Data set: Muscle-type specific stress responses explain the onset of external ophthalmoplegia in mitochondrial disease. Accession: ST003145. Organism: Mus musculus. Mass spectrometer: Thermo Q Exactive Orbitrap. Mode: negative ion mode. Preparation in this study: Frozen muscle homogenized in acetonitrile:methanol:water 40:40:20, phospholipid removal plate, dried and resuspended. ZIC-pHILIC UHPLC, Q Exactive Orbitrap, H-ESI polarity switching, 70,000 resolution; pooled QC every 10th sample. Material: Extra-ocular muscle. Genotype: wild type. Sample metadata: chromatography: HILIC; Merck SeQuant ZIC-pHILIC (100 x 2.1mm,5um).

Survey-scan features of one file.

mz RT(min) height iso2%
683.666 10.56 4.1e5 -
115.040 10.56 3.8e5 -
256.095 10.56 3.3e5 -
61.999 10.56 2.5e5 -
174.017 10.58 1.1e6 -
55.451 10.58 3.2e5 -
197.022 10.58 2.9e5 -
60.980 10.60 4.4e6 -
124.011 10.60 2.6e6 -
124.044 10.60 2.3e6 -
123.970 10.60 1.6e6 -
60.988 10.60 1.2e6 -
662.103 10.62 8.7e5 -
507.102 10.64 6.5e5 -
124.017 10.64 4.1e5 -
505.106 10.66 4.4e6 -
630.123 10.66 2.5e6 -
755.140 10.66 7.7e5 -
556.106 10.66 5.6e5 -
153.036 10.66 2.8e5 -
59.025 10.66 1.8e5 -
145.062 10.67 1.8e6 -
101.025 10.67 6.5e5 -
431.091 10.69 4.7e6 9
636.178 10.69 2.0e6 -
304.071 10.69 1.5e6 -
380.092 10.69 1.2e6 -
143.035 10.69 3.1e5 -
511.161 10.71 4.3e6 10
263.009 10.71 1.4e6 -
642.232 10.71 7.7e5 -
121.041 10.71 7.0e5 -
80.965 10.71 4.6e5 -
255.077 10.73 4.0e6 -
131.001 10.73 2.2e6 -
387.165 10.73 3.5e5 -
152.535 10.75 2.0e6 -
145.051 10.75 9.0e5 -
179.056 10.75 8.3e5 -
568.216 10.75 8.2e5 -
227.202 10.75 6.2e5 -
130.102 10.75 4.3e5 -
161.046 10.77 3.2e6 -
517.216 10.77 1.6e6 -
188.056 10.77 1.4e6 -
648.287 10.77 1.2e6 -
88.043 10.77 7.8e5 -
79.957 10.77 6.9e5 -
785.414 10.77 6.6e5 -
88.063 10.77 5.4e5 -
88.019 10.77 4.7e5 -
119.035 10.77 4.6e5 -
125.018 10.77 4.1e5 -
89.038 10.77 3.0e5 -
693.232 10.77 2.9e5 -
310.126 10.79 3.6e6 -
523.270 10.79 1.6e6 -
654.342 10.79 1.6e6 -
779.358 10.79 1.2e6 -
131.059 10.79 1.1e6 -
228.081 10.81 4.2e5 -
113.025 10.81 4.1e5 -
195.051 10.83 1.4e6 -
324.094 10.83 1.1e6 -
669.340 10.83 7.7e5 -
538.270 10.83 5.9e5 -
130.023 10.83 4.3e5 -
145.067 10.83 3.4e5 -
276.131 10.85 2.2e6 -
407.201 10.85 2.2e6 -
325.125 10.85 1.1e6 -
71.014 10.85 9.3e5 -
311.129 10.85 4.2e5 -
127.051 10.87 2.0e6 -
270.076 10.87 5.3e5 -
150.079 10.87 2.9e5 -
237.124 10.87 2.8e5 -
108.013 10.89 8.8e5 -
286.060 10.89 6.5e5 -
408.185 10.89 3.6e5 -
113.036 10.89 2.6e5 -
60.988 10.91 1.3e6 -
146.059 10.91 5.8e5 -
175.061 10.91 3.3e5 -
61.006 10.93 2.9e6 -
131.046 10.93 2.7e6 -
128.035 10.95 3.3e6 -
271.060 10.95 2.9e5 -
124.045 10.95 1.8e5 -
110.986 10.96 1.9e6 -
102.056 10.96 7.1e5 -
129.092 10.96 2.2e5 -
112.052 10.98 1.7e6 -
297.244 10.98 2.5e5 -
89.047 10.98 1.7e5 -
128.035 11.00 3.6e6 -
174.050 11.04 8.0e5 -
103.015 11.04 2.3e5 -
299.055 11.06 3.8e5 -
313.128 11.06 3.2e5 -
168.028 11.06 2.3e5 -
130.051 11.08 2.7e6 -
114.020 11.08 5.3e5 -
175.038 11.08 3.8e5 -
244.059 11.10 1.3e6 -
58.029 11.10 3.5e5 -
59.997 11.12 2.9e5 -
182.059 11.14 3.9e5 -
87.045 11.14 2.6e5 -
80.975 11.16 3.8e6 -
297.243 11.16 2.5e5 -
131.035 11.18 1.5e6 -
160.062 11.18 1.2e6 -
166.054 11.20 4.4e5 -
59.985 11.20 2.8e5 -
308.099 11.20 2.0e5 -
191.020 11.24 2.9e6 -
209.030 11.24 1.2e6 -
154.012 11.24 3.0e5 -
74.994 11.24 2.7e5 -
256.022 11.24 1.6e5 -
118.051 11.24 1.5e5 -
558.065 11.25 3.9e6 5
78.959 11.25 1.9e6 -
304.044 11.25 6.0e5 -
291.012 11.25 3.9e5 -
273.038 11.27 6.1e5 -
115.004 11.27 2.3e5 -
60.998 11.29 1.8e6 -
104.036 11.29 1.7e6 -
487.100 11.29 1.0e6 -
222.923 11.29 6.2e5 -
82.979 11.29 4.1e5 -
296.030 11.29 2.6e5 -
244.939 11.31 1.5e6 -
158.952 11.31 6.7e5 -
278.529 11.31 5.9e5 -
334.970 11.31 5.8e5 -
102.957 11.31 4.7e5 -
86.025 11.31 2.2e5 -
343.020 11.33 1.8e6 -
184.939 11.33 5.1e5 -
165.041 11.33 2.3e5 -
61.005 11.35 4.1e6 -
136.932 11.35 2.5e5 -
94.981 11.37 1.3e6 -
310.994 11.37 5.7e5 -
274.104 11.37 2.9e5 -
74.025 11.39 2.7e6 -
192.988 11.39 6.6e5 -
495.042 11.39 3.3e5 -
274.970 11.39 3.3e5 -
61.006 11.41 4.3e6 -
606.075 11.41 1.9e6 -
302.534 11.41 8.5e5 -
405.011 11.41 7.6e5 -
273.002 11.41 4.7e5 -
363.034 11.41 2.9e5 -
323.029 11.43 3.9e6 -
423.091 11.43 5.1e5 -
211.001 11.43 3.2e5 -
250.972 11.45 7.2e5 -
300.049 11.45 5.0e5 -
120.967 11.45 3.4e5 -
341.005 11.45 3.2e5 -
59.025 11.45 1.6e5 -
131.083 11.47 1.2e6 -
313.044 11.47 3.8e5 -
91.029 11.47 1.8e5 -
174.088 11.49 3.1e6 -
59.985 11.49 4.0e5 -
258.038 11.49 3.6e5 -
129.019 11.51 2.5e6 -
269.248 11.51 2.6e5 -
168.991 11.53 4.8e6 -
96.970 11.53 3.2e6 -
73.030 11.53 3.2e6 -
179.056 11.53 5.4e5 -
139.001 11.53 4.4e5 -
74.994 11.53 3.0e5 -
317.028 11.53 2.9e5 -
161.046 11.55 1.3e6 -
99.009 11.55 7.2e5 -
190.973 11.55 6.9e5 -
117.015 11.55 4.5e5 -
489.146 11.55 4.3e5 -
237.124 11.55 2.1e5 -
166.029 11.58 6.8e5 -
239.115 11.58 4.8e5 -
243.048 11.58 4.0e5 -
213.078 11.58 3.1e5 -
114.056 11.58 2.0e5 -
90.972 11.62 4.0e5 -
221.067 11.62 3.8e5 -
233.078 11.62 2.7e5 -
62.013 11.62 2.7e5 -
59.025 11.62 1.9e5 -
517.038 11.64 3.5e5 -
177.040 11.64 3.0e5 -
429.022 11.66 5.0e5 -
